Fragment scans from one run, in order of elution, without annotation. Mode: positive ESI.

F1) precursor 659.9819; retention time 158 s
70.066 8
114.059 8
118.083 8
217.120 21
244.127 13
246.141 7
316.167 8
319.195 17
404.920 8
556.273 28
595.321 17
639.295 17
657.321 100
658.325 50

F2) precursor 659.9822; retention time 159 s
213.124 6
222.009 4
245.112 9
278.070 4
451.220 4
464.709 4
488.304 4
556.271 16
557.273 9
574.627 4
595.318 17
596.314 5
638.347 4
657.318 100

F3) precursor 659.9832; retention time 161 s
203.080 5
292.163 5
315.113 6
336.150 5
356.128 7
411.178 5
425.120 5
556.271 24
576.216 5
595.327 16
639.317 6
646.235 6
657.322 100
658.320 52

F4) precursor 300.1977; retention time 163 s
93.084 9
102.091 45
123.118 77
145.050 16
159.063 18
165.089 15
193.137 40
197.050 10
202.107 100
210.074 21
216.121 39
239.090 14
239.242 10
257.244 12

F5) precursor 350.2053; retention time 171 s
123.115 34
143.094 100
145.048 11
159.064 17
202.106 52
203.109 9
216.123 58
217.125 9
228.121 10
243.145 11
245.147 23
250.154 46
324.212 10
350.205 11

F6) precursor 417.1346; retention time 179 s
98.059 32
124.074 14
194.045 3
197.070 7
206.047 19
207.055 61
208.058 7
210.078 9
211.086 100
212.093 49
213.095 9
223.084 4
294.122 5
417.135 35

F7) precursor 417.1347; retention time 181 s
98.059 28
99.062 4
124.075 7
197.072 9
207.055 52
208.059 5
209.050 4
211.085 100
294.122 4
417.134 23

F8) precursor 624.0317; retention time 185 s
477.989 3
540.005 10
558.017 4
622.029 100

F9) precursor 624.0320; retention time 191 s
477.988 5
540.004 11
558.016 4
622.029 100

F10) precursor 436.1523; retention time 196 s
91.057 9
123.011 27
136.079 8
159.061 8
166.052 10
196.062 100
211.084 11
229.153 9
267.139 11
289.009 32
295.194 9
319.192 29
321.211 15
326.208 16

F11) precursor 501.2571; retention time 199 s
70.064 9
120.079 3
133.059 5
213.087 10
230.113 100
231.118 7
252.136 4
261.125 5
330.668 3
337.222 17
365.219 9
408.190 3
476.251 3

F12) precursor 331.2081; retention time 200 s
70.066 8
84.081 14
97.966 8
117.997 12
142.958 10
156.893 7
164.021 6
187.084 6
199.082 7
211.064 11
213.146 7
229.076 6
237.059 6
331.209 100

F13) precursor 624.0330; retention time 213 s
477.989 4
540.006 11
622.029 100

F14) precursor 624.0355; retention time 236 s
477.987 4
540.004 12
558.014 4
622.028 100

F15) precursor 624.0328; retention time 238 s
477.988 4
540.005 12
622.029 100

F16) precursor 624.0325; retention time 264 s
477.991 3
540.005 11
558.015 3
622.029 100

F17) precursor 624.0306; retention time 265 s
477.989 4
540.004 10
558.013 4
622.029 100

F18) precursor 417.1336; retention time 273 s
98.060 19
124.075 10
194.046 4
196.059 5
197.071 5
207.055 29
211.086 100
271.147 3
294.119 4
295.193 6
302.034 3
321.205 5
417.135 4

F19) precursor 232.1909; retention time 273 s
72.043 4
79.052 4
86.059 4
97.990 11
120.047 4
131.062 3
145.052 5
149.130 4
159.067 100
172.074 15
230.153 60

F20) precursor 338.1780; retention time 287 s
86.004 13
121.100 7
132.010 29
139.020 9
178.123 13
195.083 55
196.088 8
198.925 6
203.142 14
219.173 55
220.175 7
234.185 33
251.145 29
338.180 100

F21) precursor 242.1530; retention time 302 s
130.064 5
159.067 39
168.080 16
172.075 17
184.075 100
185.081 32
186.090 8
198.091 4
242.153 35

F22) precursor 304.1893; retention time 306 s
132.043 9
158.062 21
159.067 54
162.052 10
172.076 18
176.070 18
183.067 11
184.073 24
186.053 7
198.091 30
240.232 35
241.235 7
286.180 100
304.192 25

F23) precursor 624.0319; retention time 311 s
477.990 4
540.005 11
558.017 3
622.029 100

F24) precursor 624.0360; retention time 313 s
477.990 4
540.005 13
558.017 3
622.028 100

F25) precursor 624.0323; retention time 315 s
477.990 4
540.004 12
558.015 3
622.028 100

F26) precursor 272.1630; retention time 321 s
130.063 20
158.058 39
159.068 33
162.057 12
168.080 12
170.056 11
172.075 32
175.060 11
184.076 100
186.090 13
198.091 84
201.072 10
240.142 11
272.160 50

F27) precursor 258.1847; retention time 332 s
84.958 13
97.989 7
145.053 6
159.067 71
160.070 12
168.079 6
172.076 52
175.058 5
181.988 4
184.075 100
198.094 16
200.105 5
256.169 34
258.185 58

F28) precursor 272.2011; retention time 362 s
159.068 67
160.072 7
168.080 4
172.076 30
173.081 5
184.075 32
185.082 14
186.089 6
198.090 2
270.185 19
272.201 100

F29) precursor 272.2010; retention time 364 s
159.068 86
160.072 10
168.081 5
172.075 40
173.081 8
184.075 34
185.082 16
186.090 7
270.185 17
272.201 100

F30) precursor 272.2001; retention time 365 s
159.068 72
160.072 8
168.081 4
172.075 32
184.074 37
185.081 18
198.090 2
270.184 19
272.201 100

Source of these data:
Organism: Pseudomonas aeruginosa
Mass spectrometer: impact
Preparation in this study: Cultures extracted with 1:1 ethyl acetate/methanol, dried, resuspended in methanol with glycocholic acid, diluted 10-fold. Bruker Maxis II qTOF, Agilent UPLC, Kinetex C18, 9 min water-acetonitrile gradient with 0.1% formic acid, positive mode data-dependent MS/MS.
Medium: SCFM1
Strain: PAO1
Time: 72 h
Dataset: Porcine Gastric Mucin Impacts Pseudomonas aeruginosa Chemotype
